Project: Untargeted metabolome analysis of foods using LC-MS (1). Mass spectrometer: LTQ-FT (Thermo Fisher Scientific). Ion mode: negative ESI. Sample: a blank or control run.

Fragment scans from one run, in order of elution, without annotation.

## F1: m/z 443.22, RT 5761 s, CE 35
202.82 , 5 / 277.49 , 7 / 314.80 , 9 / 353.43 , 18 / 387.46 , 100 / 389.41 , 18 / 399.95 , 11 / 407.39 , 5 / 425.05 , 39 / 425.73 , 6

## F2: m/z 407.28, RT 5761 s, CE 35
389.29 , 100

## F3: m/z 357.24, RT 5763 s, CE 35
229.10 , 4 / 243.11 , 4 / 271.29 , 7 / 285.25 , 5 / 315.29 , 5 / 323.30 , 6 / 339.29 , 100 / 341.35 , 19

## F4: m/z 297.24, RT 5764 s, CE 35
183.00 , 61 / 184.08 , 9 / 197.05 , 5 / 198.09 , 7 / 225.31 , 5 / 237.22 , 5 / 253.28 , 100 / 261.91 , 7 / 279.31 , 50 / 297.33 , 4

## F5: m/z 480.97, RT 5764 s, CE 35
169.03 , 31 / 281.05 , 31 / 330.95 , 30 / 407.69 , 23 / 435.30 , 19 / 437.12 , 40 / 445.09 , 14 / 449.54 , 30 / 462.31 , 25 / 463.32 , 100

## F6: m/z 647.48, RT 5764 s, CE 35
284.94 , 61 / 369.49 , 47 / 526.73 , 49 / 573.78 , 77 / 593.81 , 81 / 601.09 , 100 / 601.94 , 44 / 609.32 , 39 / 610.76 , 51 / 628.75 , 93

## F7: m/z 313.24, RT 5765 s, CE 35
184.98 , 33 / 224.25 , 10 / 249.30 , 21 / 251.24 , 32 / 253.24 , 9 / 267.28 , 42 / 269.31 , 28 / 295.24 , 100 / 297.05 , 8 / 313.34 , 13

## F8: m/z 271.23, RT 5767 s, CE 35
183.12 , 6 / 209.19 , 5 / 211.11 , 9 / 225.27 , 57 / 227.22 , 16 / 239.04 , 5 / 243.00 , 9 / 253.19 , 100 / 255.20 , 10

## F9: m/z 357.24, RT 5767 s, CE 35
257.34 , 7 / 285.20 , 4 / 323.35 , 7 / 339.35 , 100 / 341.46 , 21

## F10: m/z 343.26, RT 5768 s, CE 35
311.37 , 5 / 325.28 , 100 / 327.34 , 7

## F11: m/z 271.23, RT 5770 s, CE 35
141.18 , 7 / 211.16 , 20 / 213.01 , 13 / 225.22 , 58 / 227.03 , 34 / 229.09 , 11 / 234.98 , 11 / 253.21 , 100 / 254.09 , 7 / 255.12 , 15

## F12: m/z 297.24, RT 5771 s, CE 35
183.02 , 53 / 184.03 , 23 / 197.05 , 7 / 233.17 , 5 / 251.28 , 6 / 253.22 , 100 / 261.72 , 8 / 279.24 , 64 / 280.20 , 6 / 297.33 , 6

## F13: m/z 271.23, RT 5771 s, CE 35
200.81 , 20 / 225.00 , 15 / 226.26 , 100 / 228.20 , 50 / 229.00 , 65 / 232.84 , 24 / 236.29 , 59 / 254.20 , 85 / 255.00 , 97 / 256.22 , 46

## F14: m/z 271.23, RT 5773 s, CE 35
198.82 , 7 / 209.26 , 15 / 211.20 , 17 / 213.12 , 12 / 225.20 , 65 / 227.02 , 38 / 235.20 , 5 / 241.17 , 9 / 253.28 , 100 / 255.20 , 12

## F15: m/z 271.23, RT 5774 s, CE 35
92.91 , 14 / 110.88 , 10 / 202.76 , 15 / 215.08 , 8 / 226.20 , 49 / 229.06 , 7 / 242.15 , 12 / 252.54 , 29 / 253.94 , 100 / 256.28 , 36

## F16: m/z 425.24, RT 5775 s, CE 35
174.85 , 7 / 213.17 , 8 / 327.55 , 9 / 353.29 , 14 / 363.39 , 10 / 371.29 , 9 / 381.26 , 15 / 385.05 , 9 / 389.12 , 10 / 407.35 , 100

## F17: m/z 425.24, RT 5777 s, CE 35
337.91 , 10 / 345.00 , 11 / 353.23 , 12 / 365.41 , 10 / 371.32 , 13 / 379.51 , 16 / 381.28 , 19 / 382.25 , 13 / 389.31 , 14 / 407.38 , 100

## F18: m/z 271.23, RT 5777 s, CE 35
198.64 , 18 / 212.24 , 18 / 220.45 , 13 / 225.48 , 14 / 226.20 , 34 / 228.19 , 26 / 229.04 , 16 / 254.18 , 100 / 254.91 , 24 / 256.18 , 30

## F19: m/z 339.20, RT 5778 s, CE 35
183.08 , 49 / 184.11 , 10 / 197.00 , 8 / 271.28 , 27 / 311.40 , 7 / 321.35 , 100 / 323.27 , 11 / 339.25 , 8

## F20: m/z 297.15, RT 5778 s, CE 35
182.95 , 50 / 184.02 , 12 / 198.01 , 6 / 225.30 , 9 / 237.31 , 5 / 253.34 , 100 / 261.99 , 7 / 279.35 , 65 / 297.30 , 12

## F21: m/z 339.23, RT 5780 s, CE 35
182.97 , 60 / 183.90 , 13 / 197.07 , 7 / 271.31 , 34 / 275.17 , 7 / 295.34 , 5 / 311.33 , 12 / 321.29 , 100 / 323.33 , 12 / 339.41 , 9

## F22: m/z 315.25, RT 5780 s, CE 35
253.22 , 69 / 281.42 , 4 / 297.26 , 100

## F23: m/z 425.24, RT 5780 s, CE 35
237.25 , 10 / 304.82 , 19 / 309.29 , 20 / 337.13 , 14 / 353.28 , 19 / 363.52 , 40 / 366.06 , 11 / 381.14 , 33 / 391.44 , 12 / 407.51 , 100

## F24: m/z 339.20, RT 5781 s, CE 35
183.02 , 61 / 184.09 , 9 / 197.13 , 6 / 271.36 , 35 / 295.19 , 5 / 311.36 , 4 / 321.25 , 100 / 323.27 , 13 / 339.38 , 7

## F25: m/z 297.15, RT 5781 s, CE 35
182.98 , 59 / 184.04 , 15 / 198.15 , 5 / 225.21 , 5 / 233.22 , 6 / 253.25 , 100 / 261.80 , 8 / 279.22 , 51 / 297.16 , 8

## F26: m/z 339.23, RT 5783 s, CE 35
170.05 , 5 / 182.98 , 64 / 184.06 , 8 / 271.28 , 27 / 295.12 , 7 / 321.26 , 100 / 323.34 , 10

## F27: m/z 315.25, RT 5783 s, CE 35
253.36 , 56 / 297.25 , 100

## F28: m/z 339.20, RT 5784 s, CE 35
183.02 , 45 / 184.06 , 6 / 271.26 , 41 / 295.19 , 7 / 311.26 , 12 / 321.24 , 100 / 323.31 , 9

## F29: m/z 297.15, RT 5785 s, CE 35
183.04 , 65 / 184.06 , 8 / 197.20 , 8 / 198.08 , 4 / 225.19 , 11 / 253.36 , 100 / 261.95 , 6 / 279.29 , 65 / 297.26 , 5

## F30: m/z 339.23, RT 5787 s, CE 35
183.01 , 67 / 184.02 , 11 / 197.00 , 6 / 271.25 , 31 / 275.31 , 8 / 295.27 , 7 / 321.26 , 100 / 323.38 , 7 / 339.21 , 5

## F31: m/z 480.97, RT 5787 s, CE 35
168.84 , 52 / 228.95 , 25 / 281.09 , 84 / 331.03 , 58 / 351.27 , 26 / 435.10 , 100 / 444.98 , 36 / 462.36 , 48 / 463.31 , 100 / 464.33 , 73

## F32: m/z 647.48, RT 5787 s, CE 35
282.98 , 38 / 293.12 , 31 / 419.55 , 66 / 585.33 , 23 / 593.73 , 44 / 601.02 , 61 / 611.77 , 22 / 629.08 , 100 / 630.32 , 21 / 647.29 , 21

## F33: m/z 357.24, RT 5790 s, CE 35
201.06 , 5 / 243.12 , 6 / 257.21 , 8 / 263.38 , 6 / 271.23 , 6 / 285.32 , 4 / 297.31 , 5 / 323.25 , 5 / 339.38 , 100 / 341.27 , 24

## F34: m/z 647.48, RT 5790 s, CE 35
271.15 , 22 / 311.17 , 19 / 342.98 , 20 / 351.27 , 19 / 473.34 , 22 / 539.28 , 18 / 601.29 , 18 / 603.50 , 100 / 611.35 , 36 / 629.11 , 26

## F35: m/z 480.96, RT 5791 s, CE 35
168.90 , 22 / 231.94 , 16 / 271.38 , 15 / 281.11 , 82 / 295.95 , 14 / 331.10 , 18 / 419.66 , 19 / 437.35 , 25 / 462.73 , 100 / 463.45 , 77

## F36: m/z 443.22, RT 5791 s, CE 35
198.96 , 7 / 215.21 , 16 / 347.59 , 8 / 353.45 , 13 / 387.37 , 100 / 389.50 , 19 / 397.29 , 8 / 399.02 , 16 / 425.08 , 16 / 428.40 , 8

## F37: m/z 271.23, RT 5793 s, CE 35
167.07 , 10 / 183.91 , 9 / 209.22 , 10 / 211.25 , 23 / 225.32 , 77 / 227.28 , 27 / 251.02 , 6 / 253.25 , 100 / 255.15 , 21 / 256.81 , 6

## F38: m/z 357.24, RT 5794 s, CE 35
229.17 , 4 / 243.01 , 5 / 257.15 , 6 / 271.16 , 10 / 285.32 , 6 / 297.38 , 5 / 299.27 , 5 / 323.30 , 5 / 339.33 , 100 / 341.27 , 10

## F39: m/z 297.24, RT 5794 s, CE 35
183.04 , 49 / 183.95 , 13 / 197.97 , 5 / 225.23 , 7 / 253.23 , 100 / 261.86 , 8 / 279.22 , 50 / 297.34 , 5

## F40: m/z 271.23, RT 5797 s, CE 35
209.14 , 9 / 211.17 , 19 / 213.04 , 6 / 225.33 , 100 / 227.02 , 44 / 241.23 , 13 / 243.07 , 10 / 251.14 , 6 / 253.27 , 69 / 255.18 , 27

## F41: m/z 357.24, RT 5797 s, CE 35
229.23 , 4 / 243.22 , 7 / 257.17 , 7 / 271.15 , 6 / 285.20 , 6 / 299.29 , 6 / 323.38 , 7 / 339.26 , 100 / 341.24 , 17

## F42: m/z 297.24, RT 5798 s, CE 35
183.01 , 53 / 184.09 , 10 / 197.11 , 10 / 198.06 , 6 / 225.26 , 7 / 233.26 , 6 / 253.22 , 100 / 262.06 , 4 / 279.22 , 68

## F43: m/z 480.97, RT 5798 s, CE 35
281.16 , 35 / 331.16 , 22 / 434.91 , 14 / 435.88 , 14 / 437.08 , 31 / 449.39 , 26 / 462.28 , 24 / 463.34 , 100 / 464.49 , 16 / 465.41 , 25

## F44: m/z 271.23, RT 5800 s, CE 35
151.93 , 9 / 211.29 , 24 / 225.36 , 78 / 226.53 , 24 / 227.22 , 49 / 228.21 , 11 / 235.35 , 20 / 251.32 , 10 / 253.24 , 100 / 255.12 , 63

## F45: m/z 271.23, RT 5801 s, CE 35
209.17 , 23 / 210.32 , 42 / 212.19 , 28 / 214.88 , 10 / 217.04 , 9 / 220.20 , 25 / 226.22 , 52 / 228.05 , 87 / 254.52 , 100 / 256.43 , 12

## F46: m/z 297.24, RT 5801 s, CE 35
182.95 , 54 / 184.03 , 9 / 196.91 , 6 / 197.98 , 7 / 213.13 , 5 / 225.19 , 8 / 253.24 , 100 / 261.75 , 9 / 279.25 , 62 / 297.22 , 8

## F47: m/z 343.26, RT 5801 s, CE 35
299.27 , 8 / 311.35 , 8 / 325.24 , 100 / 327.39 , 5

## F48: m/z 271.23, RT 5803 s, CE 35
116.89 , 18 / 201.07 , 18 / 219.72 , 56 / 226.23 , 65 / 227.99 , 89 / 229.16 , 19 / 236.09 , 63 / 252.34 , 15 / 254.16 , 100 / 254.93 , 42

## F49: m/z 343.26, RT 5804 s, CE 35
299.04 , 4 / 325.29 , 100 / 326.06 , 5 / 327.27 , 6

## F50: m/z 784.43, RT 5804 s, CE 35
454.28 , 100 / 748.78 , 8

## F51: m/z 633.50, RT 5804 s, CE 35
271.30 , 25 / 350.80 , 15 / 381.96 , 12 / 557.28 , 18 / 558.73 , 14 / 588.79 , 13 / 589.57 , 13 / 597.39 , 23 / 615.70 , 41 / 616.40 , 100

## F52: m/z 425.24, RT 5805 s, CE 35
173.12 , 14 / 237.31 , 10 / 353.15 , 18 / 357.24 , 12 / 364.96 , 16 / 367.52 , 10 / 375.13 , 10 / 379.80 , 11 / 381.31 , 64 / 407.23 , 100

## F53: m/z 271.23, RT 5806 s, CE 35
209.73 , 15 / 212.32 , 41 / 214.92 , 25 / 220.17 , 12 / 226.28 , 24 / 227.68 , 29 / 229.07 , 16 / 231.17 , 10 / 254.06 , 100 / 256.25 , 22

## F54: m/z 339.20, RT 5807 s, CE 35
182.95 , 60 / 184.02 , 6 / 197.04 , 8 / 212.04 , 4 / 271.25 , 49 / 275.33 , 6 / 311.40 , 5 / 321.25 , 100 / 323.30 , 9 / 339.30 , 6

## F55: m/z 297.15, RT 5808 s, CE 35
182.97 , 58 / 184.08 , 9 / 197.05 , 4 / 198.05 , 8 / 225.32 , 15 / 239.16 , 5 / 253.27 , 100 / 261.94 , 9 / 279.18 , 61 / 297.34 , 7

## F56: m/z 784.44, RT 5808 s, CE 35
439.14 , 11 / 454.21 , 100 / 748.52 , 18 / 767.38 , 8

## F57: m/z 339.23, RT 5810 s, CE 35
170.11 , 6 / 183.03 , 75 / 183.94 , 11 / 197.20 , 5 / 225.00 , 4 / 271.30 , 49 / 295.20 , 9 / 321.25 , 100 / 323.32 , 9 / 339.27 , 5

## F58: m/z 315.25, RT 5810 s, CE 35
253.32 , 74 / 297.35 , 100 / 299.06 , 8

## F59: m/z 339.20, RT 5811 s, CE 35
183.01 , 70 / 184.06 , 7 / 197.07 , 5 / 271.32 , 54 / 295.04 , 10 / 311.31 , 8 / 321.25 , 100 / 323.29 , 11 / 339.29 , 6

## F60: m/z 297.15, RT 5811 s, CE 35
183.05 , 54 / 184.00 , 8 / 197.88 , 7 / 225.23 , 7 / 253.27 , 100 / 261.90 , 7 / 279.31 , 44 / 297.29 , 4

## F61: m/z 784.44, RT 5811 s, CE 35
439.29 , 4 / 453.61 , 7 / 454.24 , 100 / 742.05 , 4 / 748.51 , 27 / 765.96 , 8

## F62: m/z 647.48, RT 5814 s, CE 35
239.33 , 49 / 319.06 , 34 / 389.39 , 39 / 465.52 , 50 / 575.17 , 63 / 589.81 , 100 / 593.45 , 82 / 601.19 , 62 / 629.32 , 72 / 647.64 , 58

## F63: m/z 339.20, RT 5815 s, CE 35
170.02 , 6 / 183.01 , 80 / 184.06 , 7 / 197.99 , 4 / 225.04 , 4 / 271.31 , 57 / 295.18 , 7 / 321.21 , 100 / 323.26 , 13 / 339.44 , 6

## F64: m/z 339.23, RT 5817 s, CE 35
142.91 , 5 / 182.93 , 82 / 184.02 , 10 / 197.08 , 5 / 239.11 , 5 / 271.25 , 53 / 295.24 , 7 / 321.27 , 100 / 323.33 , 13 / 339.33 , 8

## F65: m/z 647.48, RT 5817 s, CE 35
297.95 , 41 / 340.16 , 48 / 348.03 , 47 / 459.45 , 34 / 563.26 , 30 / 601.44 , 100 / 604.08 , 56 / 625.28 , 57 / 629.16 , 69 / 629.83 , 45

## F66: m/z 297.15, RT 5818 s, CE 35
182.99 , 56 / 184.02 , 16 / 198.07 , 5 / 225.23 , 9 / 253.27 , 100 / 261.82 , 10 / 279.28 , 70 / 297.29 , 8

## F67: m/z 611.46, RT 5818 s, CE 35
235.20 , 100 / 281.17 , 32 / 311.54 , 12 / 313.21 , 9 / 329.18 , 9 / 344.40 , 10 / 425.96 , 18 / 566.06 , 13 / 583.73 , 18 / 593.48 , 42

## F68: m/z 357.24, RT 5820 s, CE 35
229.01 , 5 / 243.32 , 8 / 257.24 , 5 / 271.15 , 6 / 285.32 , 8 / 299.27 , 5 / 323.40 , 9 / 339.34 , 100 / 341.23 , 36

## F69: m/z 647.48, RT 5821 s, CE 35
311.36 , 20 / 339.32 , 32 / 366.98 , 14 / 373.14 , 16 / 593.45 , 40 / 595.23 , 19 / 603.28 , 19 / 611.24 , 27 / 629.18 , 100 / 630.63 , 14

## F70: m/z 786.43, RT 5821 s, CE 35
441.37 , 5 / 454.16 , 16 / 455.29 , 25 / 456.23 , 100 / 467.18 , 7 / 520.44 , 6 / 742.05 , 5 / 748.52 , 7 / 750.60 , 10 / 768.07 , 5

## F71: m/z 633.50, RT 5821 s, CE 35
271.29 , 13 / 487.42 , 13 / 535.78 , 7 / 550.05 , 6 / 573.66 , 10 / 587.34 , 11 / 588.38 , 8 / 597.25 , 28 / 615.49 , 26 / 616.24 , 100

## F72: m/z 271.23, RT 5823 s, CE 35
172.98 , 8 / 199.13 , 11 / 199.95 , 6 / 211.05 , 14 / 225.26 , 95 / 227.17 , 23 / 230.87 , 5 / 235.03 , 22 / 253.11 , 100 / 255.10 , 13

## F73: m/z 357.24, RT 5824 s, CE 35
215.17 , 6 / 229.25 , 6 / 243.19 , 7 / 257.07 , 5 / 263.27 , 5 / 271.14 , 4 / 285.32 , 5 / 323.30 , 8 / 339.34 , 100 / 341.34 , 18

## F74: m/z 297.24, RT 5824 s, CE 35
183.03 , 43 / 184.00 , 16 / 197.07 , 4 / 225.28 , 11 / 253.28 , 100 / 262.05 , 5 / 278.70 , 4 / 279.32 , 64 / 297.22 , 5

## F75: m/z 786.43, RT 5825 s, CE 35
415.84 , 8 / 454.18 , 21 / 455.34 , 23 / 456.17 , 100 / 631.49 , 5 / 740.78 , 19 / 748.51 , 16 / 749.78 , 13 / 750.60 , 14 / 768.04 , 8

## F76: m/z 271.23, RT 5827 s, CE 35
204.91 , 7 / 209.06 , 4 / 211.30 , 16 / 213.10 , 4 / 225.23 , 100 / 227.17 , 18 / 235.15 , 20 / 253.27 , 77 / 255.21 , 20

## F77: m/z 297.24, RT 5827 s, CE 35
182.94 , 49 / 184.00 , 9 / 198.06 , 5 / 225.34 , 10 / 253.34 , 100 / 261.86 , 9 / 279.34 , 79 / 297.19 , 6

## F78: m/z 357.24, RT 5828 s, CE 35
201.01 , 4 / 229.22 , 8 / 243.08 , 8 / 257.21 , 7 / 271.19 , 9 / 297.32 , 5 / 299.43 , 5 / 323.29 , 6 / 339.35 , 100 / 341.37 , 18

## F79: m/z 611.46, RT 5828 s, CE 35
235.45 , 77 / 281.37 , 55 / 329.24 , 38 / 372.26 , 39 / 536.76 , 51 / 555.18 , 46 / 565.84 , 49 / 592.35 , 47 / 593.50 , 100 / 594.35 , 78

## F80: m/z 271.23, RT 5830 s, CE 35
93.11 , 12 / 199.26 , 7 / 209.25 , 13 / 210.85 , 8 / 211.47 , 11 / 225.19 , 66 / 227.07 , 43 / 253.18 , 100 / 253.84 , 10 / 255.21 , 36

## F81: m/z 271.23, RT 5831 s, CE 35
166.15 , 15 / 184.05 , 14 / 198.87 , 6 / 226.12 , 31 / 228.79 , 7 / 236.10 , 25 / 246.23 , 8 / 254.55 , 100 / 255.19 , 8 / 256.15 , 19

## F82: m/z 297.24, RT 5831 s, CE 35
183.00 , 35 / 184.01 , 7 / 225.24 , 7 / 253.36 , 100 / 279.23 , 55 / 297.26 , 8

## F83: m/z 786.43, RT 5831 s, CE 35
441.19 , 9 / 454.43 , 22 / 455.35 , 16 / 456.30 , 100 / 742.63 , 6 / 748.55 , 18 / 750.59 , 7 / 768.16 , 10 / 786.59 , 6

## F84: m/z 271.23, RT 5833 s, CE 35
92.96 , 17 / 198.02 , 19 / 210.15 , 41 / 212.22 , 22 / 226.25 , 21 / 227.94 , 100 / 228.77 , 21 / 245.01 , 76 / 254.25 , 27 / 255.06 , 45

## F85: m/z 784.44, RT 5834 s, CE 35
439.21 , 5 / 452.07 , 5 / 454.26 , 100 / 748.64 , 18

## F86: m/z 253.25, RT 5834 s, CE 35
169.07 , 5 / 181.27 , 10 / 197.18 , 23 / 209.01 , 26 / 211.20 , 15 / 216.89 , 16 / 225.38 , 58 / 235.07 , 84 / 237.16 , 100

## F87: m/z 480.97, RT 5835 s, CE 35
228.92 , 16 / 231.11 , 22 / 297.17 , 18 / 321.30 , 32 / 330.88 , 37 / 420.39 , 16 / 435.65 , 38 / 449.53 , 19 / 462.09 , 65 / 463.22 , 100

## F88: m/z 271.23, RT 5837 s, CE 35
127.15 , 13 / 191.03 , 13 / 209.94 , 12 / 212.47 , 19 / 225.23 , 12 / 226.34 , 50 / 227.78 , 66 / 240.33 , 17 / 248.64 , 19 / 254.35 , 100

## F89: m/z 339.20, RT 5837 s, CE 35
170.09 , 6 / 182.95 , 68 / 184.00 , 11 / 197.08 , 8 / 198.05 , 5 / 271.32 , 33 / 295.18 , 9 / 321.34 , 100 / 323.20 , 11 / 339.30 , 8

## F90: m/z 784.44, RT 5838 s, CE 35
439.38 , 7 / 452.06 , 5 / 454.21 , 100 / 748.44 , 32 / 766.93 , 4

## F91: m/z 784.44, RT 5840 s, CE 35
439.39 , 5 / 454.27 , 100 / 738.64 , 4 / 748.47 , 16 / 766.26 , 6

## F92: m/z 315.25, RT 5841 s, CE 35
253.25 , 89 / 271.25 , 5 / 297.33 , 100 / 299.38 , 5

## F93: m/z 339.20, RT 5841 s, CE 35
170.04 , 8 / 182.98 , 81 / 184.04 , 9 / 197.22 , 8 / 239.14 , 6 / 271.29 , 25 / 275.28 , 8 / 295.25 , 8 / 321.23 , 100 / 323.31 , 12

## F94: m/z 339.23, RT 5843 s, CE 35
170.03 , 7 / 183.09 , 95 / 183.96 , 19 / 271.26 , 22 / 277.16 , 7 / 295.16 , 6 / 311.34 , 5 / 321.23 , 100 / 323.41 , 13 / 339.36 , 6

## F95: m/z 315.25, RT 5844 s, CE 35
253.33 , 69 / 297.30 , 100

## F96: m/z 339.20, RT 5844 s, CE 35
182.95 , 61 / 183.95 , 16 / 197.07 , 10 / 259.06 , 4 / 271.33 , 21 / 295.00 , 5 / 311.35 , 7 / 321.22 , 100 / 323.20 , 9 / 339.36 , 5

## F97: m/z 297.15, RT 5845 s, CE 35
170.16 , 5 / 183.06 , 53 / 183.98 , 11 / 196.95 , 8 / 225.19 , 8 / 235.35 , 4 / 253.29 , 100 / 279.35 , 64 / 297.28 , 5

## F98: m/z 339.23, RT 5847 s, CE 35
170.19 , 9 / 182.95 , 91 / 184.08 , 13 / 197.02 , 6 / 239.09 , 6 / 271.23 , 19 / 295.27 , 6 / 321.26 , 100 / 322.14 , 6 / 323.26 , 9

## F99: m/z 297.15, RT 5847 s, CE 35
182.98 , 45 / 183.97 , 14 / 225.15 , 10 / 253.32 , 100 / 261.94 , 6 / 279.26 , 76 / 297.33 , 6

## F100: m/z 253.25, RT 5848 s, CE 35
169.29 , 7 / 180.95 , 11 / 195.11 , 8 / 196.75 , 16 / 209.12 , 23 / 225.32 , 75 / 232.48 , 6 / 235.16 , 100 / 237.26 , 99 / 238.08 , 17

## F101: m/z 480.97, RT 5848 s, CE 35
169.01 , 27 / 281.02 , 61 / 331.09 , 30 / 422.67 , 40 / 435.71 , 65 / 437.22 , 88 / 449.44 , 77 / 462.12 , 68 / 462.91 , 58 / 463.60 , 100

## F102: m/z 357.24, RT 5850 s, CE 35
215.22 , 4 / 229.21 , 5 / 285.28 , 4 / 339.37 , 100 / 341.36 , 11

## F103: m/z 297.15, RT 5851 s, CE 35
183.05 , 49 / 184.02 , 11 / 197.07 , 4 / 225.23 , 11 / 253.24 , 100 / 279.27 , 65 / 297.24 , 6

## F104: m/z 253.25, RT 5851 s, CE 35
140.97 , 12 / 154.99 , 10 / 169.24 , 9 / 181.08 , 14 / 209.11 , 25 / 211.19 , 12 / 217.14 , 13 / 225.28 , 67 / 235.23 , 92 / 237.21 , 100

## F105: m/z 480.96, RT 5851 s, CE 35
169.01 , 19 / 219.02 , 29 / 229.19 , 17 / 232.86 , 33 / 281.06 , 38 / 409.97 , 18 / 412.74 , 23 / 449.34 , 69 / 462.17 , 34 / 463.34 , 100

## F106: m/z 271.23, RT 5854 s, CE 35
198.98 , 7 / 211.21 , 16 / 213.13 , 8 / 213.89 , 10 / 225.29 , 79 / 227.16 , 37 / 228.21 , 8 / 251.34 , 9 / 253.22 , 100 / 255.11 , 14

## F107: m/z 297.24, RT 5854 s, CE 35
182.99 , 57 / 184.10 , 10 / 225.27 , 7 / 253.30 , 100 / 261.92 , 6 / 279.26 , 57 / 297.26 , 7

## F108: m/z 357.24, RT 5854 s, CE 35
171.10 , 6 / 213.18 , 8 / 214.99 , 5 / 229.17 , 6 / 285.24 , 6 / 301.44 , 6 / 339.28 , 100 / 341.35 , 27

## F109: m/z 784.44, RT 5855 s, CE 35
454.35 , 19 / 455.37 , 29 / 456.26 , 100 / 748.66 , 16 / 749.87 , 9 / 768.25 , 5

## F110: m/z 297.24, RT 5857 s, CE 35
183.03 , 42 / 184.02 , 11 / 198.04 , 5 / 225.22 , 10 / 253.28 , 100 / 261.71 , 6 / 279.27 , 67 / 297.20 , 6

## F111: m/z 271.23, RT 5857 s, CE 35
199.23 , 6 / 225.27 , 53 / 227.16 , 27 / 235.17 , 11 / 253.21 , 100 / 255.01 , 10

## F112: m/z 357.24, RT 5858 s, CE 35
229.07 , 7 / 285.35 , 6 / 299.18 , 4 / 313.20 , 5 / 315.37 , 5 / 323.19 , 9 / 339.31 , 100 / 341.31 , 22

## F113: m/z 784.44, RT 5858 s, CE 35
441.29 , 5 / 454.31 , 19 / 455.28 , 28 / 456.25 , 100 / 748.42 , 9 / 749.93 , 4 / 750.65 , 15

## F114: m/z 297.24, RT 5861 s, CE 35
183.01 , 57 / 183.99 , 13 / 196.98 , 4 / 198.04 , 6 / 225.24 , 9 / 233.24 , 4 / 237.44 , 5 / 253.27 , 100 / 261.97 , 7 / 279.23 , 72

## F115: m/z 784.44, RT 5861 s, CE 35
454.20 , 100 / 748.56 , 16

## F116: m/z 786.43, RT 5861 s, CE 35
454.31 , 24 / 455.16 , 23 / 456.30 , 100 / 684.29 , 6 / 711.62 , 5 / 748.60 , 6 / 750.62 , 29 / 768.08 , 6

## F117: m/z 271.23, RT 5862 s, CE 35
197.98 , 7 / 209.32 , 5 / 225.19 , 60 / 227.15 , 26 / 235.19 , 17 / 251.18 , 4 / 253.24 , 100 / 255.22 , 23 / 256.36 , 6

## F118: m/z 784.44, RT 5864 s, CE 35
454.27 , 100 / 738.06 , 7 / 748.53 , 23 / 766.83 , 6
